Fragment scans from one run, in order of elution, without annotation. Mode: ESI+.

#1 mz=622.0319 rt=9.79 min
Ion m/z | 161.0072 | 176.9899 | 244.1715 | 343.3627 | 385.8658 | 397.8259 | 412.8422 | 417.6747 | 437.8182 | 451.9953 | 457.8185 | 469.4021 | 476.7706 | 481.3224 | 486.7499 | 497.8256 | 521.2523 | 538.7069 | 540.4248 | 540.7390 | 558.0161 | 563.7723 | 571.2676 | 584.8222 | 586.2394 | 597.8585 | 619.4176 | 622.0330
int | 5 | 6 | 13 | 7 | 5 | 6 | 6 | 6 | 6 | 6 | 5 | 7 | 8 | 12 | 8 | 7 | 6 | 5 | 8 | 5 | 16 | 10 | 6 | 8 | 7 | 6 | 6 | 100

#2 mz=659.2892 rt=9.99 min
Ion m/z | 163.0164 | 195.9025 | 297.2232 | 346.1966 | 405.2632 | 413.8018 | 414.8045 | 425.3882 | 428.8355 | 431.8038 | 438.4399 | 451.3224 | 454.3889 | 457.8915 | 497.2678 | 498.8064 | 510.0472 | 517.7841 | 535.4837 | 543.0499 | 568.0421 | 594.0038 | 621.7150 | 624.3958 | 639.3207 | 642.6773 | 656.3807 | 659.2912
int | 13 | 10 | 11 | 16 | 15 | 9 | 11 | 12 | 11 | 9 | 10 | 10 | 9 | 14 | 14 | 10 | 10 | 10 | 10 | 17 | 12 | 10 | 12 | 10 | 10 | 13 | 13 | 100

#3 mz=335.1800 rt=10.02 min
Ion m/z | 81.0558 | 83.0506 | 110.1084 | 131.0794 | 202.9964 | 203.0216 | 224.8926 | 240.8595 | 241.2144 | 245.1354 | 251.1425 | 261.0634 | 268.8273 | 271.8016 | 274.9025 | 278.2540 | 279.0742 | 280.9367 | 290.8572 | 291.8455 | 293.2098 | 297.8895 | 314.2062 | 319.1089 | 331.2096
int | 27 | 22 | 28 | 18 | 27 | 17 | 14 | 20 | 100 | 19 | 22 | 29 | 16 | 19 | 18 | 13 | 61 | 13 | 22 | 14 | 12 | 20 | 26 | 12 | 15

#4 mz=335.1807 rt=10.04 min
Ion m/z | 95.0835 | 96.9928 | 156.9889 | 157.0128 | 175.0433 | 178.8966 | 184.1745 | 185.0132 | 187.0906 | 188.0983 | 203.0201 | 207.0275 | 221.0356 | 234.9937 | 241.2157 | 248.0026 | 253.0755 | 261.0618 | 262.1447 | 293.0554 | 294.2306 | 299.2057 | 302.8810 | 309.8887 | 319.8936 | 321.3723 | 333.2896 | 335.1793
int | 7 | 10 | 11 | 7 | 14 | 8 | 8 | 16 | 6 | 9 | 18 | 8 | 23 | 6 | 47 | 5 | 7 | 24 | 7 | 11 | 7 | 8 | 12 | 7 | 7 | 8 | 12 | 100

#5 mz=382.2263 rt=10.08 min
Ion m/z | 107.0871 | 109.0551 | 171.0041 | 185.0549 | 191.1180 | 194.9392 | 255.1101 | 257.0874 | 257.9115 | 293.8183 | 313.1420 | 313.2008 | 314.1764 | 331.1482 | 331.2150 | 332.2198 | 333.2556 | 334.8187 | 335.2044 | 340.4020 | 348.8533 | 349.2251 | 358.9973 | 359.0837 | 359.2170 | 359.6954 | 361.1817 | 374.1970
int | 8 | 5 | 4 | 8 | 4 | 6 | 4 | 5 | 4 | 5 | 5 | 26 | 5 | 9 | 100 | 5 | 9 | 4 | 9 | 8 | 6 | 12 | 5 | 6 | 9 | 5 | 7 | 5

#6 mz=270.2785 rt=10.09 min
Ion m/z | 154.0442 | 192.1328 | 213.1393 | 222.1540 | 228.1196 | 239.2340 | 248.0382 | 251.9126 | 266.9502
int | 84 | 100 | 71 | 74 | 68 | 82 | 55 | 100 | 50

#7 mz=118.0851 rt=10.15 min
Ion m/z | 78.9278 | 118.0861
int | 6 | 100

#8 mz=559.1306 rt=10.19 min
Ion m/z | 169.1013 | 207.0599 | 210.0189 | 221.0423 | 225.0557 | 267.9991 | 288.9286 | 298.0872 | 301.0538 | 330.9218 | 359.0323 | 371.1073 | 373.1044 | 375.1031 | 378.3383 | 411.8165 | 449.3888 | 473.7642 | 477.1635 | 483.2534 | 487.2928 | 504.7286 | 505.0371 | 524.2639 | 529.7801 | 538.0374 | 557.3675 | 559.1308
int | 3 | 3 | 3 | 3 | 3 | 2 | 3 | 3 | 3 | 2 | 3 | 3 | 3 | 6 | 3 | 2 | 3 | 4 | 4 | 2 | 3 | 2 | 3 | 2 | 2 | 2 | 4 | 100

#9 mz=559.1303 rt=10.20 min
Ion m/z | 224.0620 | 225.0478 | 243.1024 | 250.9643 | 282.0671 | 287.0095 | 299.0537 | 300.0548 | 306.8987 | 310.8639 | 314.9026 | 315.0875 | 345.8718 | 357.0573 | 371.1039 | 372.1029 | 373.0840 | 379.8274 | 392.8344 | 411.8299 | 413.3130 | 416.7512 | 445.2693 | 448.1287 | 462.2661 | 467.3015 | 502.7305 | 559.1302
int | 2 | 3 | 2 | 2 | 2 | 2 | 2 | 2 | 3 | 2 | 2 | 2 | 3 | 2 | 3 | 3 | 4 | 3 | 2 | 2 | 2 | 2 | 2 | 2 | 3 | 2 | 2 | 100

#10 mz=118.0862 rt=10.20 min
Ion m/z | 94.9425 | 118.0861
int | 5 | 100

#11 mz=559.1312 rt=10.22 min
Ion m/z | 166.0518 | 194.9422 | 223.0657 | 231.9439 | 269.9696 | 287.0126 | 289.0352 | 299.0708 | 299.0841 | 329.8552 | 350.8591 | 357.0665 | 358.0202 | 373.0793 | 373.0960 | 374.1017 | 402.1292 | 423.1603 | 444.1282 | 447.1293 | 473.7509 | 485.2098 | 513.5990 | 514.2324 | 515.0132 | 515.1977 | 516.2023 | 559.1307
int | 2 | 2 | 2 | 2 | 3 | 3 | 2 | 2 | 3 | 2 | 2 | 2 | 2 | 2 | 3 | 2 | 2 | 2 | 2 | 2 | 2 | 3 | 2 | 2 | 2 | 2 | 2 | 100

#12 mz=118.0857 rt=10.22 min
Ion m/z | 104.0368 | 118.0854
int | 7 | 100

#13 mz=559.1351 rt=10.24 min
Ion m/z | 112.0240 | 256.9771 | 264.8993 | 265.1773 | 266.9551 | 282.9019 | 288.9243 | 359.2498 | 373.0996 | 378.2983 | 379.3009 | 383.1966 | 395.4876 | 410.4136 | 420.4829 | 429.0094 | 439.1575 | 445.1999 | 455.8572 | 492.7661 | 497.1657 | 498.1171 | 500.1614 | 515.2024 | 519.1373 | 537.1784 | 556.7748 | 559.1278
int | 7 | 7 | 9 | 8 | 8 | 7 | 11 | 7 | 8 | 11 | 11 | 9 | 7 | 10 | 7 | 11 | 7 | 8 | 9 | 7 | 10 | 8 | 8 | 16 | 7 | 10 | 10 | 100

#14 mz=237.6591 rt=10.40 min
Ion m/z | 81.0695 | 85.1048 | 95.0866 | 99.0786 | 110.0864 | 131.0026 | 149.0116 | 150.0128 | 162.0453 | 167.0011 | 167.0260 | 181.1196 | 201.8622 | 208.1359 | 217.1465 | 219.8523 | 226.1269 | 226.1505
int | 14 | 14 | 8 | 8 | 6 | 5 | 54 | 5 | 7 | 6 | 18 | 6 | 6 | 12 | 58 | 7 | 8 | 100

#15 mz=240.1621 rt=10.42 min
Ion m/z | 81.0721 | 83.0857 | 86.1027 | 95.0869 | 98.1039 | 112.9877 | 123.1209 | 130.9673 | 131.0032 | 143.1051 | 149.0121 | 166.9863 | 167.0210 | 167.1753 | 168.0358 | 171.0113 | 175.0426 | 198.2188 | 199.0453 | 208.0999 | 208.1468 | 208.8521 | 217.1450 | 219.1458 | 220.9243 | 226.1507 | 227.1491 | 231.1461
int | 4 | 8 | 5 | 10 | 5 | 11 | 4 | 6 | 40 | 4 | 41 | 4 | 21 | 5 | 7 | 4 | 8 | 5 | 4 | 9 | 10 | 5 | 54 | 6 | 4 | 100 | 5 | 10

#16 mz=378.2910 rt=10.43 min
Ion m/z | 75.0456 | 81.0677 | 95.0832 | 112.0283 | 121.0362 | 131.0022 | 149.0134 | 212.9156 | 223.0536 | 241.0528 | 245.1599 | 262.8734 | 266.9564 | 267.2644 | 268.2820 | 270.9883 | 294.8853 | 331.6889 | 341.2058 | 341.2368 | 341.3052 | 342.2443 | 343.0778 | 359.2451 | 359.3212 | 360.2387 | 360.3318 | 378.2889
int | 3 | 2 | 6 | 8 | 4 | 3 | 6 | 2 | 3 | 2 | 4 | 3 | 3 | 4 | 3 | 3 | 3 | 5 | 3 | 12 | 11 | 4 | 2 | 20 | 6 | 4 | 3 | 100

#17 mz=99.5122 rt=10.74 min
Ion m/z | 87.9853 | 90.5267 | 97.0092 | 98.0086 | 99.5128
int | 9 | 13 | 36 | 28 | 100

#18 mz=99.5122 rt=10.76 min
Ion m/z | 74.9375 | 88.0057 | 88.0219 | 97.0088
int | 23 | 31 | 30 | 100

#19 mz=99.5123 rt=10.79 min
Ion m/z | 88.0060 | 97.0100
int | 35 | 100

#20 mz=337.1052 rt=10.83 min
Ion m/z | 121.0983 | 125.1308 | 137.0936 | 143.1311 | 197.0656 | 242.9299 | 245.1147 | 251.9030 | 272.8701 | 274.0389 | 278.1579 | 282.1105 | 288.1467 | 290.8585 | 306.8663 | 308.8548 | 309.8946 | 315.8640 | 320.9131 | 331.8812 | 337.1003
int | 5 | 6 | 6 | 9 | 6 | 8 | 5 | 5 | 4 | 8 | 6 | 7 | 10 | 8 | 6 | 5 | 4 | 4 | 10 | 6 | 100

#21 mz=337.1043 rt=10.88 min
Ion m/z | 111.1064 | 149.0631 | 178.8883 | 224.9520 | 267.8664 | 269.9251 | 271.8751 | 278.8137 | 286.8970 | 293.9064 | 299.8654 | 303.1444 | 307.1190 | 308.3125 | 308.8542 | 310.8619 | 311.8688 | 329.8807 | 331.2171 | 331.8605 | 332.8331 | 335.2284 | 335.3157 | 337.1029
int | 4 | 3 | 4 | 2 | 2 | 4 | 3 | 2 | 2 | 3 | 3 | 4 | 3 | 5 | 13 | 2 | 3 | 4 | 3 | 4 | 4 | 4 | 3 | 100

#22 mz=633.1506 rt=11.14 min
Ion m/z | 91.0543 | 167.0538 | 223.0648 | 224.0621 | 225.0599 | 245.0169 | 259.0244 | 284.0336 | 299.0818 | 300.0682 | 301.0713 | 356.0401 | 358.0714 | 359.2063 | 361.0304 | 371.0994 | 373.0973 | 414.7401 | 445.1369 | 446.1127 | 447.1287 | 509.0242 | 530.8939 | 533.1204 | 540.2252 | 568.6583 | 629.2691 | 633.1494
int | 2 | 2 | 5 | 2 | 2 | 2 | 2 | 2 | 5 | 3 | 2 | 2 | 3 | 2 | 2 | 4 | 2 | 2 | 2 | 2 | 4 | 2 | 2 | 2 | 2 | 2 | 2 | 100

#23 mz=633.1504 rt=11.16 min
Ion m/z | 147.1005 | 151.0288 | 167.0574 | 223.0686 | 225.0432 | 225.0602 | 226.9519 | 267.9974 | 312.9230 | 337.2853 | 355.0604 | 356.0700 | 371.1111 | 373.0980 | 374.1072 | 386.6888 | 399.0372 | 431.0940 | 447.1166 | 457.0105 | 458.2561 | 483.6852 | 488.2745 | 532.0752 | 574.3778 | 615.5441 | 618.1196 | 633.1500
int | 1 | 1 | 2 | 3 | 2 | 3 | 1 | 1 | 2 | 1 | 1 | 3 | 2 | 4 | 1 | 1 | 2 | 2 | 3 | 1 | 1 | 1 | 1 | 2 | 1 | 1 | 1 | 100

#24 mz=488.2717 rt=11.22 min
Ion m/z | 80.9519 | 81.0674 | 90.9758 | 135.1205 | 137.1306 | 184.8433 | 195.1469 | 215.0252 | 232.9365 | 235.8844 | 257.0080 | 258.9367 | 259.1168 | 263.2171 | 304.9999 | 305.8926 | 313.2809 | 317.1811 | 318.1794 | 335.1885 | 349.1617 | 376.7979 | 417.6868 | 425.7209 | 437.7855 | 455.9106 | 469.1751 | 488.2657
int | 7 | 11 | 8 | 7 | 9 | 8 | 11 | 17 | 8 | 8 | 9 | 8 | 10 | 9 | 8 | 9 | 8 | 37 | 10 | 42 | 8 | 8 | 7 | 7 | 18 | 12 | 8 | 100

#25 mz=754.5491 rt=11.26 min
Ion m/z | 157.1213 | 184.0710 | 187.0196 | 281.0985 | 289.2529 | 338.1060 | 384.7423 | 474.6760 | 500.3146 | 501.3187 | 514.4565 | 565.8136 | 576.9326 | 589.0701 | 592.4755 | 593.4946 | 645.6405 | 656.6800 | 694.8354 | 706.8706 | 708.1439 | 726.5312 | 738.6738 | 751.5484 | 752.0352 | 752.4391 | 752.5119 | 754.5446
int | 1 | 2 | 2 | 1 | 1 | 2 | 2 | 1 | 2 | 2 | 2 | 1 | 2 | 1 | 1 | 2 | 1 | 1 | 1 | 2 | 2 | 1 | 1 | 2 | 1 | 1 | 1 | 100

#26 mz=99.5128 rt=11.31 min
Ion m/z | 88.0020 | 96.0084 | 97.0097 | 98.0080
int | 57 | 13 | 100 | 12

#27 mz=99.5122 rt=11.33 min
Ion m/z | 88.0038 | 97.0108 | 99.5141
int | 58 | 100 | 33

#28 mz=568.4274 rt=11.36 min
Ion m/z | 105.0710 | 119.0845 | 131.0850 | 132.0944 | 145.1004 | 147.1148 | 157.0997 | 171.1163 | 172.1197 | 173.1367 | 181.0991 | 183.1169 | 185.1322 | 187.1396 | 191.1429 | 204.1441 | 209.1369 | 211.1497 | 213.1672 | 226.1681 | 324.2360 | 336.2507 | 338.2656 | 362.2516 | 430.3282 | 476.3649 | 477.3675 | 568.4313
int | 7 | 13 | 11 | 9 | 12 | 10 | 12 | 6 | 7 | 7 | 8 | 10 | 15 | 5 | 5 | 5 | 10 | 6 | 5 | 7 | 7 | 6 | 16 | 6 | 11 | 39 | 10 | 100

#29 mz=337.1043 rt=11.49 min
Ion m/z | 84.0530 | 93.0703 | 121.1052 | 142.1126 | 153.1252 | 175.1047 | 183.0112 | 200.8612 | 232.8670 | 241.1997 | 248.1123 | 254.8365 | 265.9532 | 269.2917 | 274.8228 | 275.8921 | 288.8724 | 290.8839 | 297.0612 | 311.8747 | 312.8841 | 313.8735 | 316.1708 | 316.2001 | 331.2112 | 331.8747 | 335.1512 | 337.1077
int | 8 | 8 | 11 | 6 | 9 | 12 | 6 | 4 | 9 | 6 | 6 | 6 | 4 | 6 | 8 | 6 | 11 | 5 | 8 | 10 | 5 | 9 | 11 | 6 | 8 | 6 | 10 | 100

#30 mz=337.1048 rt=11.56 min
Ion m/z | 109.1011 | 117.1398 | 117.9615 | 125.1085 | 139.1225 | 148.9400 | 159.1152 | 162.9129 | 163.0990 | 186.9064 | 219.0979 | 222.8495 | 282.9913 | 288.8733 | 293.0855 | 311.8722 | 313.8813 | 321.3091 | 329.8924 | 335.0216 | 335.3088 | 337.1032
int | 13 | 8 | 8 | 18 | 11 | 12 | 15 | 11 | 12 | 6 | 12 | 7 | 6 | 12 | 10 | 14 | 11 | 5 | 7 | 6 | 7 | 100

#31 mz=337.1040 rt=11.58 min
Ion m/z | 93.0692 | 97.1023 | 100.1121 | 120.9988 | 172.1167 | 177.0430 | 229.1336 | 264.8977 | 272.8440 | 288.8566 | 288.8832 | 294.9399 | 307.2099 | 321.3094 | 331.8831 | 337.1002
int | 14 | 10 | 10 | 5 | 10 | 9 | 17 | 9 | 6 | 7 | 10 | 9 | 15 | 5 | 5 | 100

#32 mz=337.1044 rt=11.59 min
Ion m/z | 141.1648 | 166.9192 | 277.1382 | 278.0708 | 279.9073 | 284.2925 | 295.7912 | 308.9120 | 330.8778 | 332.8311 | 335.1853 | 337.1035
int | 7 | 7 | 5 | 7 | 6 | 10 | 6 | 6 | 7 | 6 | 5 | 100

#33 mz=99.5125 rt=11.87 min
Ion m/z | 78.9985 | 88.0063 | 88.9996 | 97.0102 | 98.0093
int | 10 | 18 | 11 | 100 | 15

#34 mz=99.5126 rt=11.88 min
Ion m/z | 87.9870 | 88.0091 | 92.9517 | 97.0093
int | 10 | 20 | 30 | 100

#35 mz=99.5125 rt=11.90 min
Ion m/z | 76.9314 | 88.0059 | 97.0093 | 98.0071
int | 19 | 35 | 100 | 19

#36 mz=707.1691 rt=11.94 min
Ion m/z | 110.1030 | 125.9747 | 166.1222 | 224.0712 | 227.0376 | 227.1066 | 263.1971 | 268.8196 | 271.1267 | 295.2828 | 299.0649 | 305.0308 | 342.0180 | 357.0666 | 371.1124 | 372.1026 | 397.0286 | 421.8289 | 449.1261 | 506.1387 | 561.5214 | 577.5135 | 658.5934 | 674.4097 | 692.2554 | 702.4968 | 704.2235 | 707.1693
int | 3 | 3 | 3 | 3 | 5 | 3 | 4 | 4 | 4 | 3 | 4 | 4 | 3 | 5 | 4 | 3 | 3 | 3 | 3 | 4 | 3 | 3 | 3 | 3 | 3 | 3 | 4 | 100

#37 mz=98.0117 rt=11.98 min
Ion m/z | 95.7069
int | 100

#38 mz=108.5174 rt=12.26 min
Ion m/z | 98.0110 | 106.0147
int | 86 | 100

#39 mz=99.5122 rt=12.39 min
Ion m/z | 88.0063 | 96.9876 | 97.0093 | 97.0610 | 97.0925 | 97.9974
int | 28 | 11 | 100 | 17 | 15 | 15

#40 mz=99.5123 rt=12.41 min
Ion m/z | 87.9879 | 88.0043 | 92.9463 | 97.0077
int | 15 | 44 | 17 | 100

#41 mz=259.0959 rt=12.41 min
Ion m/z | 77.0065 | 90.9739 | 160.0287 | 161.0578 | 171.0805 | 184.0521 | 189.0569 | 190.9057 | 202.0250 | 205.0515 | 207.0525 | 216.0481 | 216.0884 | 217.0285 | 217.0552 | 219.1850 | 221.1499 | 227.0819 | 229.0483 | 231.0481 | 231.0580 | 243.0634 | 243.1162 | 244.0675 | 247.1325 | 251.1315 | 254.9191 | 259.0988
int | 7 | 11 | 10 | 8 | 7 | 8 | 11 | 9 | 10 | 30 | 9 | 11 | 10 | 7 | 12 | 10 | 9 | 11 | 31 | 8 | 10 | 19 | 9 | 15 | 11 | 9 | 13 | 100

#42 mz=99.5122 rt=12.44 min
Ion m/z | 88.0054 | 89.0079 | 96.0094 | 97.0103 | 98.0060
int | 17 | 14 | 13 | 100 | 46

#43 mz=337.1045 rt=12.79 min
Ion m/z | 80.9492 | 83.0876 | 86.0585 | 103.0728 | 163.9124 | 184.8878 | 211.0640 | 218.0720 | 222.9129 | 243.0553 | 289.9901 | 296.3401 | 308.8987 | 311.8267 | 321.3171 | 322.3518 | 335.2073 | 335.2686 | 337.1021
int | 13 | 12 | 13 | 6 | 6 | 14 | 5 | 7 | 6 | 5 | 11 | 8 | 8 | 9 | 7 | 6 | 10 | 7 | 100

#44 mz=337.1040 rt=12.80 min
Ion m/z | 109.0781 | 134.1029 | 157.0726 | 162.9104 | 184.8862 | 185.8842 | 186.8766 | 221.0978 | 229.1772 | 267.1159 | 271.8447 | 272.8835 | 288.8867 | 290.8576 | 314.8680 | 315.6826 | 319.1418 | 321.2990 | 328.2357 | 331.8734 | 335.0353 | 335.0865 | 335.2199 | 335.2555 | 337.1081
int | 6 | 11 | 6 | 11 | 3 | 6 | 5 | 7 | 6 | 6 | 7 | 6 | 5 | 8 | 5 | 8 | 5 | 6 | 10 | 5 | 10 | 5 | 6 | 10 | 100

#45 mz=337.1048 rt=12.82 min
Ion m/z | 80.9482 | 85.0992 | 116.9725 | 142.1595 | 147.0055 | 149.1300 | 158.9610 | 162.9081 | 175.9061 | 190.9098 | 208.9113 | 265.8365 | 269.8691 | 292.1091 | 313.8133 | 318.2043 | 324.1650 | 329.8962 | 335.2230 | 337.1039
int | 10 | 9 | 8 | 15 | 11 | 5 | 12 | 11 | 13 | 9 | 12 | 5 | 7 | 8 | 8 | 12 | 12 | 7 | 5 | 100

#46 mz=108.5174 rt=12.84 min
Ion m/z | 95.5113 | 97.0063 | 99.5109 | 106.0149 | 108.5158
int | 26 | 12 | 95 | 21 | 100

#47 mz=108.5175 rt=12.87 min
Ion m/z | 108.0411 | 108.0790 | 108.5192
int | 35 | 100 | 97

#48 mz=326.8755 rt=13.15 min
Ion m/z | 90.9574 | 90.9751 | 107.9654 | 115.9582 | 156.0225 | 158.9652 | 160.9110 | 190.9726 | 206.9113 | 228.8954 | 228.9918 | 231.8743 | 235.8955 | 238.8719 | 244.8835 | 245.8747 | 255.9241 | 261.8958 | 262.8940 | 263.8531 | 263.8934 | 271.0405 | 279.9049 | 280.8783 | 282.8958 | 285.2549 | 286.9094 | 325.3337
int | 14 | 45 | 11 | 9 | 12 | 77 | 10 | 10 | 10 | 9 | 10 | 13 | 12 | 18 | 11 | 11 | 15 | 100 | 19 | 9 | 20 | 10 | 52 | 9 | 9 | 9 | 9 | 10

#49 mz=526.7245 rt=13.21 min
Ion m/z | 158.9674 | 169.1272 | 182.9000 | 188.9028 | 190.9013 | 191.9016 | 206.0738 | 208.9116 | 209.9175 | 254.2649 | 281.8056 | 284.8106 | 297.9694 | 314.8369 | 316.8676 | 352.8043 | 358.8072 | 382.8369 | 410.7674 | 440.6669 | 440.7582 | 450.8351 | 463.7727 | 480.7672 | 489.7720 | 506.9979 | 523.5847 | 524.3229
int | 7 | 9 | 8 | 9 | 100 | 16 | 8 | 9 | 10 | 11 | 8 | 8 | 9 | 8 | 12 | 8 | 8 | 9 | 10 | 10 | 17 | 10 | 11 | 12 | 10 | 8 | 10 | 13

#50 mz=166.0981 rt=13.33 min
Ion m/z | 80.9484 | 121.9716 | 123.0832 | 124.0688 | 124.0861 | 125.0809 | 148.0470 | 148.0857 | 149.0777 | 150.1133 | 166.0990
int | 6 | 7 | 7 | 8 | 37 | 12 | 5 | 18 | 6 | 6 | 100

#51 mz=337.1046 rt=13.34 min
Ion m/z | 106.9878 | 109.0995 | 117.9619 | 125.1340 | 128.9509 | 140.0650 | 165.0135 | 165.0865 | 169.1445 | 171.8765 | 208.9142 | 222.1589 | 254.2497 | 264.1549 | 268.9983 | 272.1253 | 281.8363 | 286.1838 | 291.0512 | 296.3412 | 300.7758 | 335.2072 | 335.3071 | 337.1041
int | 6 | 5 | 5 | 5 | 4 | 8 | 6 | 7 | 3 | 3 | 5 | 7 | 4 | 4 | 3 | 3 | 5 | 10 | 6 | 8 | 4 | 4 | 5 | 100

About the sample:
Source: Citrus sinensis
Acquired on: maXis 4G
Preparation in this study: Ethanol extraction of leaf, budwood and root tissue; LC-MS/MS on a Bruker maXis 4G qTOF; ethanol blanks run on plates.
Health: Survivor
Strain: Parson Brown scion
Extract: ethanol
Setting: orchard grove
Material: Budwood
Disease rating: 1.5
Genotype: rootstock Sour Orange
Study: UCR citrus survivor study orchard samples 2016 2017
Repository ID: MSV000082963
